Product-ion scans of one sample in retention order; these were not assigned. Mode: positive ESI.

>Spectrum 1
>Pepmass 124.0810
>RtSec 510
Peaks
{83.0495, 55}
{116.9671, 39}
{124.0821, 999}

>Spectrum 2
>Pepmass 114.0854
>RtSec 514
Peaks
{74.9315, 51}
{79.0442, 48}
{96.0733, 68}
{99.0027, 159}
{100.0031, 171}
{108.0117, 102}
{109.0013, 68}
{114.0855, 999}

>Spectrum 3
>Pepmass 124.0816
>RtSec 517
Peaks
{83.0514, 82}
{106.0649, 73}
{107.0534, 46}
{124.0813, 999}

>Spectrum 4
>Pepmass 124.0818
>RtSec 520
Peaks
{83.0532, 46}
{106.0678, 79}
{124.0822, 999}

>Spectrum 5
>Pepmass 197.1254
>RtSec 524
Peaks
{84.0354, 52}
{98.0445, 68}
{100.0708, 74}
{109.0939, 188}
{123.0755, 80}
{137.1328, 62}
{153.1384, 62}
{163.0600, 55}
{169.1296, 105}
{179.1266, 96}
{180.1345, 114}
{182.1198, 80}
{197.1266, 999}

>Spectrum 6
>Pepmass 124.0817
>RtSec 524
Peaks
{81.0366, 35}
{83.0525, 86}
{106.0473, 47}
{106.0652, 29}
{107.0540, 45}
{124.0827, 999}

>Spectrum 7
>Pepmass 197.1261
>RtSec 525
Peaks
{81.0660, 173}
{86.0898, 89}
{98.0522, 342}
{121.1059, 115}
{125.0671, 129}
{142.1348, 102}
{169.1278, 49}
{179.1143, 93}
{179.1476, 111}
{197.1245, 999}

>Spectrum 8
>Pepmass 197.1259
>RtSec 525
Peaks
{80.9389, 57}
{84.0438, 105}
{98.0524, 102}
{100.0703, 54}
{113.0621, 80}
{123.0817, 67}
{141.1353, 57}
{169.1283, 124}
{170.1370, 54}
{179.1240, 64}
{181.1545, 96}
{182.0817, 54}
{197.1254, 999}

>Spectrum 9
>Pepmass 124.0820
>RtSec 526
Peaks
{83.0511, 50}
{98.0578, 43}
{112.0362, 48}
{124.0814, 999}

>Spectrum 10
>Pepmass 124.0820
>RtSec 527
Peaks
{83.0547, 42}
{106.0694, 215}
{107.0558, 44}
{115.9578, 53}
{124.0832, 999}

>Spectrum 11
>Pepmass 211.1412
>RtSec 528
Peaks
{86.0919, 170}
{114.0879, 45}
{123.0761, 49}
{127.0816, 81}
{136.1147, 101}
{137.0691, 36}
{137.0805, 45}
{155.1484, 25}
{170.1920, 45}
{193.1573, 33}
{195.0844, 51}
{211.1424, 999}

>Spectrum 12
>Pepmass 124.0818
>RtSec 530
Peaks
{83.0465, 55}
{106.0680, 67}
{124.0823, 999}

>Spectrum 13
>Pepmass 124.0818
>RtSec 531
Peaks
{83.0383, 37}
{83.0531, 100}
{105.0641, 93}
{107.0711, 28}
{124.0812, 999}

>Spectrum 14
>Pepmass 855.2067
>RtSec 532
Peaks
{223.0630, 96}
{225.0404, 99}
{266.9977, 65}
{285.0116, 125}
{299.0622, 148}
{355.0692, 162}
{356.0683, 125}
{371.1022, 162}
{372.0984, 146}
{373.0952, 114}
{429.0919, 91}
{445.1189, 86}
{446.1154, 93}
{855.2040, 999}

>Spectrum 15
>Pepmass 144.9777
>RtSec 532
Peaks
{118.0585, 59}
{121.9604, 999}
{122.9609, 34}
{123.9617, 112}
{131.9552, 297}
{144.9788, 252}

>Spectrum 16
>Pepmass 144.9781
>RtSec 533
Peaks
{100.9351, 22}
{121.9604, 999}
{123.9569, 102}
{131.9537, 62}
{144.9775, 169}

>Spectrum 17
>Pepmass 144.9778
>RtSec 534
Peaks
{98.0538, 34}
{98.9417, 58}
{103.9639, 44}
{115.0480, 56}
{118.0311, 34}
{121.9599, 999}
{123.9605, 261}
{133.9531, 34}
{144.9795, 427}

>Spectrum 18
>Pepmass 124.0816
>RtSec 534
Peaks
{80.0514, 63}
{83.0523, 134}
{84.0363, 39}
{105.0749, 34}
{106.0612, 88}
{107.0708, 32}
{124.0818, 999}

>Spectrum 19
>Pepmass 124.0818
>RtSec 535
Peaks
{83.0540, 65}
{106.0661, 89}
{124.0827, 999}

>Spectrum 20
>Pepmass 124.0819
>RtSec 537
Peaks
{105.0649, 42}
{106.0570, 47}
{124.0828, 999}

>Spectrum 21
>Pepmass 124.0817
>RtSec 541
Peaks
{83.0521, 121}
{93.0410, 35}
{124.0822, 999}

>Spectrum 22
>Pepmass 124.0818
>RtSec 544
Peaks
{80.0429, 21}
{83.0578, 52}
{124.0816, 999}

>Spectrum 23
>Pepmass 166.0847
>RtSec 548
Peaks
{104.0481, 81}
{120.0737, 999}
{125.0805, 148}
{138.0611, 74}
{139.1116, 127}
{150.0940, 46}

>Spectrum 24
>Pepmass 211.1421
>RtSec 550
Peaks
{86.0900, 132}
{109.0959, 136}
{126.0485, 162}
{127.0823, 106}
{136.1212, 89}
{137.0807, 94}
{141.0624, 94}
{154.0710, 89}
{170.1692, 111}
{174.9861, 123}
{185.1603, 128}
{195.0896, 47}
{211.1424, 999}

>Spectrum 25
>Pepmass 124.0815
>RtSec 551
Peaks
{83.0523, 43}
{105.0419, 28}
{106.0676, 71}
{124.0816, 999}

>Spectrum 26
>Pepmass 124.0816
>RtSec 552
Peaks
{83.0530, 31}
{106.0672, 45}
{122.1202, 24}
{124.0824, 999}

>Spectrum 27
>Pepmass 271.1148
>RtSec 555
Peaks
{132.9829, 80}
{156.1013, 107}
{173.0966, 63}
{208.1692, 70}
{225.1137, 103}
{227.0405, 93}
{233.1128, 63}
{256.2356, 47}
{269.2683, 117}
{271.1150, 999}

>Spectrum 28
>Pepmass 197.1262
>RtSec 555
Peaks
{109.0915, 72}
{121.0967, 111}
{122.1045, 81}
{137.0925, 91}
{153.0931, 55}
{156.0971, 72}
{158.0930, 104}
{169.1311, 78}
{173.9695, 85}
{175.0639, 65}
{179.1733, 104}
{197.1247, 999}

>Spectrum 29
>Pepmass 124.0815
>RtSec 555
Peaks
{106.0715, 61}
{109.0405, 39}
{124.0809, 999}

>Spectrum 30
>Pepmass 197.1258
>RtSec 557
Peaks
{76.0297, 120}
{98.0533, 104}
{104.0439, 140}
{124.1077, 104}
{145.0592, 80}
{151.1266, 120}
{154.0654, 48}
{169.0649, 112}
{169.1288, 96}
{179.1128, 80}
{197.1243, 999}

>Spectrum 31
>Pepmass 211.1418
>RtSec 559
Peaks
{86.0915, 271}
{98.0520, 221}
{99.0605, 54}
{112.0761, 72}
{125.0629, 79}
{126.1210, 61}
{128.0485, 59}
{135.1133, 142}
{139.1349, 52}
{146.0516, 54}
{154.0680, 110}
{166.0572, 61}
{170.1404, 83}
{211.1406, 999}

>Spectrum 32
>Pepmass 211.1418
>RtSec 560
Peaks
{83.0048, 42}
{86.0892, 62}
{107.0808, 84}
{118.9683, 57}
{123.0780, 49}
{123.1145, 47}
{165.1395, 67}
{166.1223, 91}
{169.1073, 62}
{172.0834, 44}
{192.1265, 72}
{195.0904, 47}
{209.1348, 54}
{211.1405, 999}

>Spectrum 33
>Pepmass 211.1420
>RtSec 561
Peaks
{86.0896, 130}
{98.0521, 92}
{122.0900, 75}
{126.0911, 61}
{153.0467, 78}
{156.0725, 61}
{166.1540, 68}
{175.9960, 61}
{195.1039, 55}
{211.1404, 999}

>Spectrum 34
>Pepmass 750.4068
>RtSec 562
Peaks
{147.1120, 73}
{173.1283, 53}
{281.0734, 37}
{299.0248, 42}
{331.1478, 54}
{489.1950, 39}
{693.3546, 120}
{694.3580, 56}
{695.3500, 72}
{709.3820, 999}
{710.3826, 448}
{711.3787, 380}
{712.3821, 125}
{713.3821, 53}

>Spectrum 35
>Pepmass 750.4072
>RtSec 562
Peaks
{175.1098, 57}
{191.1362, 39}
{219.0956, 78}
{255.0462, 42}
{331.1476, 41}
{471.1523, 68}
{693.3503, 84}
{694.3465, 38}
{695.3550, 58}
{709.3787, 999}
{710.3853, 416}
{711.3812, 461}
{712.3829, 158}
{750.3967, 39}

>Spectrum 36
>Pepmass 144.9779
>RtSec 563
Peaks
{81.0608, 24}
{103.9494, 31}
{121.9608, 999}
{123.9594, 203}
{131.9569, 123}
{144.9781, 183}

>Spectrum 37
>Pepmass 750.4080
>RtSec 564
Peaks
{191.1351, 35}
{219.0939, 79}
{237.1039, 37}
{271.0763, 44}
{299.0198, 33}
{331.1469, 69}
{693.3508, 129}
{694.3528, 47}
{695.3473, 77}
{696.3461, 55}
{709.3790, 999}
{710.3868, 300}
{711.3780, 360}
{712.3757, 95}

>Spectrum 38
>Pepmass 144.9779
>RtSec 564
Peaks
{98.0497, 22}
{115.9594, 27}
{121.9608, 999}
{123.9593, 176}
{131.9570, 158}
{132.9715, 30}
{144.9772, 308}

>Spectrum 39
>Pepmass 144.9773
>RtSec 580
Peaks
{121.9608, 999}
{123.9593, 113}
{131.9555, 75}
{132.9568, 29}
{137.9450, 28}
{144.9770, 170}

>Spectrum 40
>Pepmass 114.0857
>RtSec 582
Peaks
{74.9301, 100}
{79.0470, 107}
{98.9985, 74}
{100.0005, 130}
{108.0053, 261}
{114.0854, 999}

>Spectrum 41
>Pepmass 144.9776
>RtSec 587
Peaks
{103.9510, 24}
{121.9604, 999}
{123.9578, 131}
{131.9559, 80}
{144.9769, 152}

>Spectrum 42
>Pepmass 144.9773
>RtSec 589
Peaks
{121.9599, 999}
{123.9572, 179}
{131.9521, 63}
{144.9762, 149}

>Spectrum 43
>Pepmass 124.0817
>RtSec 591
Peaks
{82.9319, 27}
{83.0545, 26}
{106.0667, 62}
{124.0816, 999}

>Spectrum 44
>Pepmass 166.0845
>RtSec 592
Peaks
{84.0388, 82}
{109.0623, 85}
{120.0752, 999}
{124.0825, 221}
{125.0845, 155}
{126.0988, 92}
{131.0434, 60}
{139.1211, 177}
{149.0571, 60}

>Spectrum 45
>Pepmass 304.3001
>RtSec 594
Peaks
{91.0482, 209}
{92.0487, 50}
{102.0845, 70}
{120.9739, 47}
{138.9059, 72}
{174.0098, 50}
{212.2322, 167}
{220.0219, 70}
{258.2744, 61}
{302.3081, 189}
{304.3036, 999}

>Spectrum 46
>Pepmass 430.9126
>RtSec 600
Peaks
{90.9696, 550}
{158.9600, 468}
{161.1120, 24}
{226.8902, 21}
{226.9507, 999}
{227.9521, 32}
{294.9352, 29}
{362.9312, 31}
{412.1650, 25}

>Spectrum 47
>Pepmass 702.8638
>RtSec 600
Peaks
{90.9696, 448}
{106.9443, 78}
{158.9606, 719}
{162.9965, 73}
{226.9516, 999}
{227.9555, 104}
{234.9134, 66}
{242.9259, 66}
{294.9358, 133}
{362.9266, 719}
{363.9317, 77}
{430.9163, 408}
{556.8926, 60}
{598.8619, 61}

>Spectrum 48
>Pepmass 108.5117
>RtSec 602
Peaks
{77.9925, 112}
{81.9302, 23}
{85.9989, 125}
{86.9970, 999}
{87.9970, 91}
{95.0055, 182}
{96.0026, 929}
{97.0032, 317}
{98.0010, 51}
{99.9424, 39}
{100.0083, 69}
{105.0084, 153}
{106.0099, 212}
{107.0081, 46}

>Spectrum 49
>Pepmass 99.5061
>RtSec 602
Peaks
{74.9275, 21}
{78.9912, 23}
{86.9972, 266}
{87.9971, 294}
{88.9947, 66}
{96.0023, 128}
{97.0035, 999}
{98.0015, 127}

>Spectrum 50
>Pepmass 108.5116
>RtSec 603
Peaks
{77.9900, 77}
{85.9994, 50}
{86.9968, 929}
{87.9970, 48}
{95.0047, 90}
{96.0028, 999}
{97.0032, 90}
{98.0078, 49}
{105.0079, 122}
{106.0100, 100}

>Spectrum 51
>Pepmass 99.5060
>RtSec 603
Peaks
{74.9280, 29}
{78.0007, 22}
{86.9974, 404}
{87.9976, 231}
{88.9963, 51}
{90.9413, 27}
{96.0033, 293}
{97.0033, 999}
{98.0017, 117}

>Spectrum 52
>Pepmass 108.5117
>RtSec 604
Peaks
{77.9904, 46}
{82.9895, 22}
{85.9992, 94}
{86.9969, 922}
{87.9966, 38}
{95.0051, 30}
{96.0029, 999}
{97.0019, 38}
{105.0081, 123}
{106.0086, 42}
{107.0114, 31}

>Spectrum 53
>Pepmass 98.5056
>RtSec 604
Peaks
{74.9320, 30}
{77.9958, 52}
{85.9974, 56}
{86.9970, 999}
{87.0743, 29}
{87.9967, 131}
{88.9949, 39}
{90.9409, 39}
{95.0052, 48}
{96.0036, 521}
{97.0043, 278}

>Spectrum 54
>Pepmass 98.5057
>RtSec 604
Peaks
{77.9934, 70}
{85.9985, 86}
{86.9975, 999}
{87.9971, 24}
{95.0032, 25}
{96.0031, 999}
{97.0034, 304}

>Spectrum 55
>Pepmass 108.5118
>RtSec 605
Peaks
{77.9937, 46}
{85.9997, 104}
{86.9972, 999}
{88.0006, 36}
{90.9395, 27}
{95.0052, 40}
{96.0024, 939}
{99.9434, 25}
{105.0087, 127}

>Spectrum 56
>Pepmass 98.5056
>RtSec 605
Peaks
{77.9902, 25}
{85.9985, 36}
{86.9972, 820}
{87.9960, 27}
{90.9402, 39}
{95.0060, 62}
{96.0028, 999}
{97.0031, 87}

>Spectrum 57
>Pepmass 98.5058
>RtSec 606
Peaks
{77.9912, 81}
{85.9980, 32}
{86.9974, 999}
{87.9992, 39}
{90.9397, 54}
{95.0041, 41}
{96.0028, 970}
{97.0040, 38}

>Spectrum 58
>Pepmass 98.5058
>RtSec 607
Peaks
{77.9915, 52}
{86.0000, 71}
{86.9968, 999}
{87.9968, 28}
{88.0179, 24}
{90.9406, 49}
{95.0052, 37}
{96.0027, 970}
{97.0027, 88}

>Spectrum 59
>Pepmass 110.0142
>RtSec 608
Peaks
{77.9911, 99}
{85.9986, 67}
{86.9969, 999}
{87.9965, 28}
{95.0044, 41}
{96.0025, 774}
{97.0029, 49}
{99.0074, 61}
{99.9411, 26}
{105.0086, 67}
{106.0088, 25}
{110.0153, 32}

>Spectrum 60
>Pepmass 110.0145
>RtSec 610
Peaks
{77.9915, 61}
{85.9989, 34}
{86.9974, 999}
{95.0045, 34}
{96.0029, 779}
{97.0049, 24}
{98.0066, 22}
{99.0073, 84}
{99.9415, 48}
{105.0084, 74}
{110.0137, 22}

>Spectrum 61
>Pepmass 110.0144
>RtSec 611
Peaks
{77.9908, 64}
{86.0002, 32}
{86.9972, 999}
{90.9398, 20}
{95.0056, 53}
{96.0030, 680}
{97.0052, 28}
{99.0066, 55}
{99.9433, 26}
{105.0092, 102}

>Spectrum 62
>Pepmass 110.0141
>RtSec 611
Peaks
{77.9909, 71}
{86.0003, 61}
{86.9970, 999}
{87.9978, 28}
{95.0042, 60}
{96.0026, 880}
{97.0024, 44}
{99.0070, 121}
{105.0091, 80}

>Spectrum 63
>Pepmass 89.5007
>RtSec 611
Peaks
{78.0014, 25}
{86.0002, 76}
{86.9970, 999}
{87.0283, 23}

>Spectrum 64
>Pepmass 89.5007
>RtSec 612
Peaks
{77.9912, 86}
{85.9994, 58}
{86.9970, 999}

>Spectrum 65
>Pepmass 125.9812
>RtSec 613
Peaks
{84.9321, 81}
{84.9522, 999}
{87.0347, 59}
{93.9482, 59}
{95.0275, 84}
{99.0359, 103}
{101.9418, 75}
{102.9609, 140}
{106.9373, 68}
{115.9391, 224}
{116.9228, 87}
{116.9661, 100}
{117.9751, 59}
{120.9396, 84}

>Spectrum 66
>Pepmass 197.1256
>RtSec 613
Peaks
{86.0515, 79}
{97.0592, 84}
{98.0554, 108}
{103.9457, 71}
{113.9301, 79}
{118.9398, 76}
{146.0245, 74}
{149.9575, 103}
{154.0680, 116}
{172.9734, 125}
{182.0799, 74}
{182.1480, 86}
{190.9827, 207}
{197.1258, 999}

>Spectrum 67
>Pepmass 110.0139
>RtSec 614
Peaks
{77.9904, 84}
{85.9997, 45}
{86.9969, 999}
{95.0040, 31}
{96.0026, 858}
{97.0019, 45}
{99.0065, 77}
{99.9408, 29}
{105.0089, 112}

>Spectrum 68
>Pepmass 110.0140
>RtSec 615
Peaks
{77.9926, 56}
{85.9989, 74}
{86.9967, 999}
{90.9394, 23}
{95.0046, 39}
{96.0023, 976}
{97.0010, 21}
{98.0064, 31}
{99.0077, 73}
{99.9402, 31}
{105.0079, 110}

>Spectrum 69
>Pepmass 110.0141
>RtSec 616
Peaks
{77.9906, 102}
{82.9877, 21}
{85.9999, 38}
{86.9971, 999}
{87.9968, 23}
{95.0051, 55}
{96.0030, 890}
{97.0034, 33}
{98.0030, 31}
{99.0074, 115}
{105.0081, 79}

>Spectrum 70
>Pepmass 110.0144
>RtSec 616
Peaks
{77.9904, 57}
{85.9991, 40}
{86.9969, 956}
{95.0054, 72}
{96.0027, 999}
{97.0044, 57}
{98.0098, 37}
{99.0060, 132}
{99.9419, 23}
{105.0086, 152}
{110.0130, 30}

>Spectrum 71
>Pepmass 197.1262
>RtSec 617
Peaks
{84.9554, 66}
{124.0999, 114}
{124.1151, 106}
{142.1389, 79}
{149.9559, 66}
{151.9572, 74}
{156.9698, 85}
{159.9644, 63}
{163.0821, 69}
{169.1305, 230}
{175.9730, 66}
{190.9543, 100}
{190.9818, 66}
{197.1251, 999}

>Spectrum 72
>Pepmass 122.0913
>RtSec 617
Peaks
{74.9334, 85}
{79.0077, 101}
{90.9438, 185}
{95.0420, 66}
{99.0135, 88}
{99.9411, 757}
{103.0502, 110}
{105.0424, 66}
{105.0636, 999}
{109.0232, 79}
{111.0481, 79}
{113.9594, 496}
{116.9634, 94}
{122.0927, 525}

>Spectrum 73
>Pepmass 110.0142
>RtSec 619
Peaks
{77.9910, 87}
{82.9887, 20}
{86.0013, 33}
{86.9970, 999}
{95.0066, 44}
{96.0024, 826}
{97.0027, 41}
{98.0078, 26}
{99.0069, 124}
{99.9417, 32}
{105.0072, 105}
{106.0090, 26}
{108.0125, 25}

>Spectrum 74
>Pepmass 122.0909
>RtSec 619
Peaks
{79.0432, 70}
{99.9416, 144}
{103.0843, 103}
{105.0635, 999}
{106.0673, 70}
{108.0190, 82}
{113.9614, 88}
{117.9532, 41}
{122.0945, 296}

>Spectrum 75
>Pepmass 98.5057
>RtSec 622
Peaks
{85.9958, 88}
{86.9965, 999}
{89.9294, 51}
{95.9730, 77}
{96.0023, 675}

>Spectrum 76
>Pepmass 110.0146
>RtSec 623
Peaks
{77.9896, 34}
{82.9897, 24}
{86.0009, 34}
{86.9969, 956}
{88.0146, 34}
{95.0050, 60}
{96.0028, 999}
{97.0061, 82}
{98.0021, 27}
{99.0084, 52}
{100.0147, 23}
{105.0086, 186}
{108.0092, 25}
{110.0144, 27}

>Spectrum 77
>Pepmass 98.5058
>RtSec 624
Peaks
{77.9903, 61}
{86.9983, 999}
{87.0829, 88}
{87.9978, 127}
{89.0300, 99}
{96.0033, 644}

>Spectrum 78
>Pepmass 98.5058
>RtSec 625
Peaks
{77.9894, 104}
{85.9987, 95}
{86.9966, 999}
{96.0032, 820}

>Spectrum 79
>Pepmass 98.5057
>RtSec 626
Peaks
{85.9989, 46}
{86.9971, 999}
{87.0280, 40}
{88.0180, 45}
{88.9480, 36}
{90.9438, 45}
{96.0026, 817}

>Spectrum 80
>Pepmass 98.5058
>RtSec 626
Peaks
{86.9955, 999}
{90.9451, 137}
{96.0019, 696}

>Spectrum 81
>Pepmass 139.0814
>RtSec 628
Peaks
{84.0370, 134}
{93.0632, 69}
{98.9439, 61}
{98.9793, 104}
{110.0079, 108}
{115.0272, 186}
{115.9615, 151}
{116.9669, 95}
{117.9455, 99}
{120.0192, 143}
{121.0634, 199}
{128.0142, 151}
{131.9846, 108}
{139.0829, 999}

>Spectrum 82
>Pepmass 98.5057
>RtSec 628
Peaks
{77.9914, 87}
{85.9988, 111}
{86.9977, 999}
{88.9436, 54}
{90.9423, 60}
{95.0022, 151}
{95.9640, 40}
{96.0036, 325}
{97.0021, 90}

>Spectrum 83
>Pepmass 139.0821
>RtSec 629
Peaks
{90.9411, 116}
{108.9532, 71}
{109.0704, 106}
{110.0532, 146}
{111.9571, 106}
{113.0954, 111}
{116.9607, 101}
{117.0096, 192}
{118.9361, 161}
{119.9382, 96}
{121.0687, 86}
{126.9662, 141}
{139.0804, 999}

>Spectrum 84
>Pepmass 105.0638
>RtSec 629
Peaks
{79.0466, 199}
{86.9975, 107}
{97.0212, 107}
{103.0509, 82}
{105.0629, 999}

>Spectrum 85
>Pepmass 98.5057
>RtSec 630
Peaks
{86.9969, 999}
{90.9422, 135}
{95.9654, 105}
{96.0046, 772}
{96.0480, 113}
{96.8616, 52}

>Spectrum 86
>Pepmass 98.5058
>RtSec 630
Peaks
{86.9997, 907}
{96.0028, 999}
{96.5035, 74}
{98.5079, 330}

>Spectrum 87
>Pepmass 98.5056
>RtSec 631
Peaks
{77.9905, 44}
{86.9960, 999}
{87.0486, 132}
{96.0028, 571}

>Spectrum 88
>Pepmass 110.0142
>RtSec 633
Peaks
{77.9902, 214}
{85.9997, 126}
{86.9972, 999}
{87.1109, 53}
{87.9957, 93}
{95.0049, 38}
{96.0036, 812}
{96.0557, 32}
{96.9999, 43}
{99.0134, 50}
{99.9423, 64}
{100.0070, 27}
{105.0064, 126}
{106.0100, 87}

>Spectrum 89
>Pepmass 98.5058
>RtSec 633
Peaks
{86.9976, 999}
{87.0843, 54}
{96.0040, 460}

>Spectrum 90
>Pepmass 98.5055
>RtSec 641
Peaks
{86.0004, 80}
{86.9970, 999}
{88.0156, 48}
{90.9393, 75}
{95.9757, 70}
{96.0027, 589}
{97.0023, 68}

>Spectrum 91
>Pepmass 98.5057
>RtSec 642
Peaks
{86.9985, 727}
{88.0170, 170}
{95.0060, 138}
{96.0031, 999}

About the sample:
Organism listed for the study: Homo sapiens
Instrument: maXis
Preparation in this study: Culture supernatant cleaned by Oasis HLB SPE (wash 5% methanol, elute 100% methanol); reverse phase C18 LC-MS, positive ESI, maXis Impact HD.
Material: culture supernatant
Medium: tryptic soy broth
Extract: SPE, 100% methanol elution
Strain: Rothia dentocariosa M567
Method: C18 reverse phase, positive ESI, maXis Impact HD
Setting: aerobic
Title: HMP cultures full set
Accession: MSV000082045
